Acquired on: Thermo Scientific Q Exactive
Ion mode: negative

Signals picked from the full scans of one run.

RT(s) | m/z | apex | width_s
62 | 162.839 | 4.0e4 | 4
64 | 223.028 | 5.1e4 | 10
65 | 258.975 | 9.9e4 | 19
65 | 229.009 | 9.0e4 | 16
65 | 242.961 | 5.3e4 | 10
65 | 199.954 | 5.1e4 | 16
67 | 197.958 | 1.3e5 | 19
67 | 276.978 | 6.5e4 | 26
67 | 239.059 | 5.0e4 | 13
67 | 301.931 | 4.5e4 | 13
68 | 241.001 | 8.4e4 | 24
68 | 302.928 | 8.2e4 | 16
68 | 344.975 | 5.7e4 | 16
68 | 108.021 | 5.0e4 | 4
70 | 108.021 | 4.5e4 | 22
72 | 380.905 | 7.1e4 | 24
75 | 330.919 | 7.8e4 | 27
77 | 312.908 | 1.1e5 | 22
77 | 314.905 | 4.4e4 | 22
79 | 356.171 | 1.5e5 | 54
82 | 339.927 | 5.9e4 | 24
82 | 189.030 | 5.1e4 | 69
82 | 275.935 | 4.6e4 | 28
84 | 119.976 | 1.2e5 | 66
84 | 250.981 | 9.6e4 | 43
84 | 137.986 | 8.7e4 | 77
84 | 118.918 | 7.3e4 | 37
84 | 200.119 | 5.4e4 | 97
84 | 236.953 | 5.2e4 | 45
84 | 209.934 | 4.7e4 | 42
84 | 119.025 | 4.4e4 | 99
84 | 335.902 | 4.2e4 | 22
84 | 160.026 | 3.9e4 | 65
84 | 146.024 | 2.5e5 | 76
84 | 210.931 | 1.8e5 | 43
84 | 196.994 | 1.8e5 | 43
84 | 276.931 | 1.7e5 | 30
84 | 336.898 | 1.6e5 | 23
84 | 258.921 | 1.4e5 | 30
84 | 187.107 | 7.5e4 | 99
84 | 278.000 | 7.1e4 | 44
84 | 163.015 | 6.3e4 | 67
85 | 300.968 | 1.6e5 | 34
85 | 222.990 | 7.0e4 | 44
86 | 120.987 | 4.3e4 | 17
87 | 115.040 | 3.8e5 | 33
87 | 169.087 | 7.7e4 | 26
87 | 105.038 | 9.7e4 | 26
87 | 143.071 | 9.1e4 | 31
87 | 121.071 | 4.4e4 | 4
88 | 116.071 | 3.8e5 | 27
88 | 122.033 | 2.2e5 | 103
88 | 134.047 | 1.9e5 | 33
88 | 167.065 | 9.3e4 | 26
88 | 111.020 | 7.9e4 | 33
88 | 157.087 | 7.8e4 | 31
88 | 92.034 | 6.2e4 | 27
88 | 77.015 | 5.9e4 | 28
88 | 125.097 | 4.1e4 | 24
89 | 156.990 | 7.1e4 | 63
89 | 150.002 | 5.4e4 | 47
89 | 227.087 | 3.8e4 | 30
89 | 109.040 | 5.8e4 | 35
89 | 114.019 | 4.0e4 | 47
90 | 130.060 | 5.6e4 | 28
91 | 286.912 | 4.3e4 | 46
95 | 236.105 | 4.5e4 | 58
109 | 313.931 | 4.7e4 | 40
116 | 298.943 | 2.9e5 | 9
117 | 105.960 | 2.5e5 | 10
117 | 489.277 | 1.8e5 | 9
117 | 98.949 | 2.5e5 | 10
117 | 100.946 | 7.8e4 | 9
117 | 87.003 | 7.4e4 | 11
119 | 239.997 | 2.8e5 | 13
119 | 217.976 | 6.8e4 | 10
120 | 220.968 | 4.8e4 | 9
120 | 200.986 | 2.7e5 | 10
120 | 473.282 | 1.5e5 | 8
120 | 481.159 | 5.8e4 | 9
121 | 215.997 | 2.3e5 | 11
121 | 218.979 | 1.0e5 | 10
122 | 547.282 | 5.7e4 | 7
122 | 265.286 | 8.2e4 | 10
123 | 339.199 | 2.1e5 | 8
123 | 250.145 | 1.4e5 | 8
123 | 93.034 | 7.8e4 | 46
123 | 266.148 | 5.8e4 | 10
123 | 176.909 | 5.7e4 | 12
123 | 212.002 | 5.2e4 | 14
123 | 328.065 | 4.9e4 | 8
123 | 187.007 | 4.8e4 | 10
124 | 315.136 | 4.1e5 | 8
124 | 297.153 | 2.0e5 | 8
124 | 224.002 | 8.4e4 | 11
124 | 241.976 | 5.6e4 | 12
124 | 158.987 | 4.9e4 | 11
125 | 283.110 | 1.5e5 | 8
125 | 227.997 | 6.2e4 | 12
127 | 229.958 | 1.0e5 | 11
